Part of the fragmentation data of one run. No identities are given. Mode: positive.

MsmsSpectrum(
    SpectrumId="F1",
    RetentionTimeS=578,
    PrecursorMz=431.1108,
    msms=[(116.967,14.0),(195.035,65.8),(237.082,100.0),(431.108,6.5)]
)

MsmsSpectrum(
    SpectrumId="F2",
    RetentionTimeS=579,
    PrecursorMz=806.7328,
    msms=[(59.063,100.0),(60.066,8.0),(184.073,9.4),(493.428,9.1),(519.438,5.1),(577.518,13.8),(601.525,6.1),(747.490,6.8),(789.653,6.6),(804.114,8.0)]
)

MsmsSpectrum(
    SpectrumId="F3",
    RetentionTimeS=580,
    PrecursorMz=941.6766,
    msms=[(195.036,100.0),(429.367,8.5),(430.382,8.9),(620.453,4.4),(621.476,6.5),(621.503,5.2),(622.489,12.2),(639.486,6.0),(796.668,9.7),(856.593,6.9),(906.828,4.0),(924.710,7.2),(924.777,8.1),(941.673,52.7)]
)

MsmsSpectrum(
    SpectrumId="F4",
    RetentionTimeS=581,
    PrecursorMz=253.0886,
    msms=[(59.064,39.3),(116.969,71.6),(134.979,6.3),(195.037,100.0),(253.092,9.7)]
)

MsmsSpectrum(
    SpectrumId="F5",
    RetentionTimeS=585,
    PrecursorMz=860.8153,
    msms=[(313.275,4.8),(549.485,100.0),(551.497,16.0),(573.481,4.1),(575.500,11.7),(577.516,24.8),(587.466,5.1),(601.516,7.8),(603.530,4.6),(843.702,20.4)]
)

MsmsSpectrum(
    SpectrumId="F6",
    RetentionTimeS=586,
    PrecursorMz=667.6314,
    msms=[(59.062,75.6),(369.347,17.8),(370.357,31.7),(607.547,5.1),(667.636,100.0)]
)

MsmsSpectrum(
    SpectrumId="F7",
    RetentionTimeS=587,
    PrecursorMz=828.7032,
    msms=[(184.074,1.9),(236.235,2.0),(264.270,4.4),(285.245,1.8),(287.238,1.4),(313.274,1.3),(507.439,8.8),(509.455,5.5),(529.419,1.5),(530.525,2.7),(531.429,1.3),(533.450,1.7),(543.438,1.4),(547.469,1.8),(557.450,1.8),(561.483,2.8),(569.457,2.3),(571.468,3.7),(575.492,3.4),(589.536,1.8),(599.505,2.3),(627.530,2.3),(746.635,16.8),(770.600,2.9),(810.764,26.8),(811.667,3.4),(811.698,2.2),(828.699,100.0)]
)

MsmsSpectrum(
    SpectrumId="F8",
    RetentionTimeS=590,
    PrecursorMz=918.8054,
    msms=[(195.036,49.7),(196.039,6.8),(285.222,5.9),(287.236,5.4),(335.256,4.3),(337.273,15.1),(577.516,4.3),(597.484,96.0),(599.500,100.0),(603.534,27.9),(605.547,8.3),(617.512,18.5),(619.526,71.1),(621.486,69.4),(623.500,38.0),(645.542,5.5),(883.721,6.6),(901.724,66.3)]
)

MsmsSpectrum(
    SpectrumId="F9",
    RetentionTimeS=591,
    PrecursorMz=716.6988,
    msms=[(59.063,18.6),(167.065,1.4),(175.150,1.0),(369.353,7.3),(369.371,3.5),(601.515,1.3),(609.251,7.1),(681.606,3.8),(681.641,0.9),(681.663,0.9),(699.508,1.9),(699.607,3.8),(716.699,100.0)]
)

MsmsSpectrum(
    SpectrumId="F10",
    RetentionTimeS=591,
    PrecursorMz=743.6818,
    msms=[(184.074,1.4),(440.378,4.3),(441.381,2.8),(442.381,1.6),(467.405,3.9),(468.411,15.4),(469.416,28.7),(470.416,18.4),(495.441,3.1),(496.445,11.2),(497.451,14.6),(498.449,16.1),(524.457,1.9),(524.477,6.6),(525.462,2.8),(525.484,6.8),(526.479,14.0),(552.498,4.9),(553.495,3.8),(553.517,3.5),(554.512,10.4),(743.681,100.0)]
)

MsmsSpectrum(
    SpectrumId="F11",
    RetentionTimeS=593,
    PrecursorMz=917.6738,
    msms=[(116.968,4.2),(195.036,100.0),(253.088,6.3),(315.190,4.1),(569.455,7.1),(571.470,12.1),(573.484,21.9),(578.530,4.1),(597.489,7.1),(603.524,4.2),(604.529,6.3),(605.540,4.2),(615.495,4.2),(616.506,5.7),(618.526,4.3),(797.664,8.1),(835.669,4.9),(840.485,6.4),(899.875,4.3),(900.746,5.6),(900.804,14.5)]
)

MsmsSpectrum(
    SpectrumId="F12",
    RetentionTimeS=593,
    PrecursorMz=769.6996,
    msms=[(467.405,2.4),(468.412,8.9),(469.414,12.5),(470.417,8.3),(493.426,0.9),(494.427,7.9),(495.430,15.3),(496.435,12.7),(497.448,4.6),(498.447,3.5),(521.459,0.7),(522.462,3.9),(523.466,9.5),(524.464,9.7),(525.485,3.0),(526.485,2.0),(549.481,0.7),(550.495,4.1),(551.492,8.0),(552.497,11.0),(553.498,0.7),(554.502,1.6),(578.520,2.6),(579.521,6.7),(580.527,9.1),(608.544,1.7),(752.645,1.0),(769.696,100.0)]
)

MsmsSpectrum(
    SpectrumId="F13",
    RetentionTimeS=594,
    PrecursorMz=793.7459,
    msms=[(263.238,4.4),(493.425,32.4),(494.429,50.5),(495.441,61.2),(496.443,90.9),(519.440,51.2),(520.443,87.5),(521.455,22.5),(522.459,40.7),(547.471,33.6),(548.475,71.8),(549.487,11.6),(550.489,24.2),(575.502,39.6),(576.505,100.0),(578.518,9.7),(603.531,4.7),(604.536,16.3),(776.681,8.5),(791.155,4.1)]
)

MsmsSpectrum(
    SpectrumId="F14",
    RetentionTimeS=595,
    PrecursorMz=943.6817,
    msms=[(116.969,7.1),(195.036,100.0),(597.478,5.2),(598.515,5.3),(622.483,7.4),(623.496,4.1),(624.502,15.1),(797.665,4.1),(798.669,5.5),(861.710,6.2),(940.697,4.0)]
)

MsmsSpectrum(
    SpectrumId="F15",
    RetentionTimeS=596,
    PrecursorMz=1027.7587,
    msms=[(59.062,5.9),(195.036,30.4),(253.089,100.0),(823.701,4.9),(833.744,10.4),(1027.761,12.5)]
)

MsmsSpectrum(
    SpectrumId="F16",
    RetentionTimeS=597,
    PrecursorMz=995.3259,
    msms=[(195.036,82.2),(221.084,9.8),(281.051,4.3),(295.103,6.8),(296.106,4.2),(369.123,7.2),(370.120,5.3),(673.515,5.3),(995.322,100.0)]
)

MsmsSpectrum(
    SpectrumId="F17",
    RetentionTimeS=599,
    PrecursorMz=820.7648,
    msms=[(519.438,15.4),(520.443,43.7),(521.450,69.1),(522.458,100.0),(523.462,99.9),(524.474,29.8),(525.478,30.4),(545.453,17.5),(546.458,60.0),(547.462,79.6),(548.474,33.6),(549.477,38.6),(550.489,6.4),(551.493,7.0),(573.482,11.1),(574.487,40.3),(575.495,63.6),(576.506,34.6),(577.508,45.2),(601.521,7.5),(602.519,36.9),(603.524,57.6),(785.690,11.1),(803.700,43.1)]
)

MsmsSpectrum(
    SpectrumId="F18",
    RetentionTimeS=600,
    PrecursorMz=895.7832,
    msms=[(285.222,6.6),(287.238,6.7),(311.258,4.5),(313.274,7.5),(314.276,4.2),(337.274,11.2),(338.277,6.2),(547.468,4.3),(548.471,6.2),(573.486,54.5),(574.489,91.3),(575.502,58.3),(576.505,100.0),(595.468,6.8),(596.473,14.5),(597.485,27.3),(598.490,55.6),(599.500,19.5),(600.505,38.6),(601.518,5.0),(602.522,11.6),(621.484,15.8),(622.489,39.7),(623.498,11.4),(624.506,26.8),(860.716,8.3),(878.729,86.9),(892.877,6.3)]
)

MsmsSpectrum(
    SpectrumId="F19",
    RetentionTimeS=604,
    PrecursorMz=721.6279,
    msms=[(59.063,12.1),(151.076,1.1),(287.230,3.2),(369.359,1.5),(418.371,1.6),(451.229,0.8),(580.531,4.6),(639.498,4.3),(704.604,10.9),(721.623,100.0)]
)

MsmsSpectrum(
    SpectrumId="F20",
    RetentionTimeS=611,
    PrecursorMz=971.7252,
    msms=[(116.969,5.5),(195.036,100.0),(624.504,4.9),(625.512,6.2),(626.518,12.5),(650.516,5.8),(954.763,6.2)]
)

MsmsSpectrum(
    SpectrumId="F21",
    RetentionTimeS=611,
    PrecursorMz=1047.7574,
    msms=[(116.968,4.8),(195.036,100.0),(852.721,12.6),(853.715,71.8),(1047.750,100.0)]
)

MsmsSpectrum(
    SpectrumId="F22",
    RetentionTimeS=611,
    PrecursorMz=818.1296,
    msms=[(184.075,14.4),(252.267,18.7),(516.526,5.8),(518.532,100.0),(519.447,5.9),(520.535,23.4),(521.458,25.1),(523.470,10.1),(538.563,4.3),(545.443,7.3),(545.469,9.7),(547.464,13.3),(551.483,5.2),(551.515,10.9),(573.493,16.1),(575.502,5.9),(601.527,6.3),(759.572,8.8),(760.576,11.1),(800.585,8.3),(800.773,26.1),(800.812,8.7),(801.675,13.9)]
)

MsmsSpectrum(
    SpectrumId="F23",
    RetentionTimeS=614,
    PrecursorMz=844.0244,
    msms=[(184.074,17.8),(250.254,13.9),(285.244,7.4),(313.276,23.3),(481.432,22.4),(509.454,44.5),(521.443,13.3),(523.448,16.2),(523.471,100.0),(537.479,40.6),(544.541,76.4),(544.570,13.6),(545.469,25.6),(546.538,13.2),(546.563,27.3),(547.468,27.3),(549.481,47.9),(565.518,10.4),(571.471,33.2),(573.485,14.0),(577.509,20.5),(577.533,22.8),(599.503,26.8),(785.592,8.2),(786.598,40.9),(826.698,42.0),(826.777,44.1),(827.696,29.4)]
)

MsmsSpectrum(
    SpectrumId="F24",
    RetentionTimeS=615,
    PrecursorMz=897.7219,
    msms=[(203.179,5.3),(269.226,6.2),(287.237,8.3),(288.241,4.3),(313.274,9.7),(314.277,4.5),(337.275,5.3),(549.486,7.3),(550.487,11.5),(575.502,62.5),(576.506,100.0),(577.518,21.3),(578.521,35.9),(597.487,7.6),(598.490,14.8),(599.501,17.2),(600.506,27.5),(601.516,4.1),(602.518,6.3),(623.502,18.5),(624.505,42.0),(626.517,6.8),(862.730,5.2),(880.744,51.4)]
)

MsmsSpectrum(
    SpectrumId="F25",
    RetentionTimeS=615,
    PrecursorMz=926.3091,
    msms=[(59.064,16.1),(338.272,10.1),(429.370,31.8),(430.373,47.3),(431.380,12.6),(446.368,12.6),(579.532,15.7),(601.522,12.9),(602.527,35.2),(603.529,47.9),(604.518,19.6),(604.539,9.1),(605.531,10.6),(605.563,11.7),(606.538,13.5),(625.522,33.1),(626.511,12.4),(626.536,8.8),(627.521,23.6),(628.511,22.7),(629.548,13.8),(651.510,14.0),(652.532,21.3),(891.817,17.1),(908.770,27.8),(908.803,16.9),(909.773,14.4),(926.307,100.0)]
)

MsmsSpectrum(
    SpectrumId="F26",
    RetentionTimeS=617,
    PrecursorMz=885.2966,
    msms=[(236.240,3.7),(264.268,10.4),(313.275,4.5),(537.488,3.7),(563.499,34.6),(564.506,20.9),(575.504,8.4),(579.820,5.0),(580.827,42.7),(581.831,23.2),(585.482,6.3),(586.590,8.3),(587.504,4.1),(587.597,6.3),(589.518,7.5),(599.497,5.9),(600.505,4.0),(611.498,7.9),(612.513,5.2),(612.886,21.1),(613.888,11.9),(625.518,6.1),(866.826,45.5),(867.743,8.3),(867.834,23.2),(868.746,5.1),(877.722,24.6),(885.286,100.0)]
)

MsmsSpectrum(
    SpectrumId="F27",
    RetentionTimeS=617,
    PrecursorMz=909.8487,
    msms=[(247.240,4.7),(264.266,12.4),(265.261,5.7),(337.277,6.3),(339.288,4.4),(562.487,4.6),(564.520,12.3),(575.502,25.0),(587.497,4.7),(587.582,5.3),(587.604,6.3),(588.501,4.3),(599.498,70.6),(601.512,83.5),(603.534,28.6),(604.602,9.8),(605.587,9.1),(605.616,12.5),(610.476,7.5),(625.516,24.0),(627.536,6.2),(851.716,14.4),(863.759,8.5),(881.758,24.3),(891.833,100.0),(892.766,15.2),(898.770,9.9),(909.849,33.8)]
)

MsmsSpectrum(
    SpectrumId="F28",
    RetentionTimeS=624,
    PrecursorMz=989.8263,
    msms=[(575.502,4.7),(854.723,4.1),(855.727,18.2),(904.737,11.7),(929.708,100.0),(930.715,17.5),(989.821,97.3)]
)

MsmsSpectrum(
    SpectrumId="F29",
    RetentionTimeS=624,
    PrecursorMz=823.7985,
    msms=[(521.456,5.4),(522.460,9.3),(523.472,54.0),(524.475,76.0),(549.487,66.1),(550.490,100.0),(551.503,19.8),(552.507,37.2),(577.519,37.2),(578.521,71.5),(606.553,6.2),(806.728,4.9)]
)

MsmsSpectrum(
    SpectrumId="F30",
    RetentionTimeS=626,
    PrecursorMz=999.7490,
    msms=[(116.967,5.9),(195.035,100.0),(999.753,67.7)]
)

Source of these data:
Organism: Homo sapiens
Study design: Fasted plasma from bipolar disorder patients and healthy controls was profiled by lipidomics after a 7-day diet journaling period. The aim is to find differences in lipid concentrations between bipolar and control subjects while correcting for diet, age, gender and medication.
Material: fasted plasma
Method: positive mode QTOF
Clinical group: bipolar disorder (type I)
Dataset: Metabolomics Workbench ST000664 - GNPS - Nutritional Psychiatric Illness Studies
